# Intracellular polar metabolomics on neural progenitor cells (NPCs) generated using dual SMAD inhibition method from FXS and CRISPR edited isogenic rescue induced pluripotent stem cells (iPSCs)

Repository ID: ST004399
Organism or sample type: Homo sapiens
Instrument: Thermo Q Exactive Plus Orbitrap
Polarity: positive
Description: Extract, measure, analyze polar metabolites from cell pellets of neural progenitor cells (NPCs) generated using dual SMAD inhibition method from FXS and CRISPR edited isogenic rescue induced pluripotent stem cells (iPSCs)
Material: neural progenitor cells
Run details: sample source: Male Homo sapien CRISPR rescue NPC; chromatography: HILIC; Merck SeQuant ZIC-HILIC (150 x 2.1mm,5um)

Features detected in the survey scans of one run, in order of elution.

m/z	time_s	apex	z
268.089	468	1.4e5	-
168.149	468	1.2e5	-
184.144	468	1.0e5	-
227.102	468	8.0e4	-
175.108	468	7.8e4	-
383.217	468	7.6e4	-
156.065	468	6.6e4	-
206.102	468	6.4e4	-
160.061	468	6.2e4	-
205.097	468	6.2e4	-
219.134	468	6.1e4	-
192.113	469	3.3e5	-
137.071	469	2.3e5	-
130.123	469	2.0e5	-
121.076	469	1.9e5	-
228.086	469	1.7e5	-
197.092	469	1.4e5	-
257.113	469	1.4e5	-
118.083	469	1.3e5	-
182.033	469	8.9e4	-
282.119	469	8.7e4	-
225.123	469	8.7e4	-
173.201	469	5.9e4	-
164.029	471	3.5e5	-
198.043	471	1.3e5	-
223.107	471	8.5e4	-
157.061	471	8.1e4	-
299.052	471	7.7e4	-
198.112	471	7.7e4	-
150.091	471	7.6e4	-
169.061	471	6.6e4	-
124.052	471	5.4e4	-
153.102	472	3.9e5	-
185.092	472	2.5e5	-
209.092	472	1.3e5	-
234.133	472	8.5e4	-
201.160	472	6.8e4	-
132.066	473	3.5e5	-
178.058	473	3.2e5	-
202.107	473	1.8e5	-
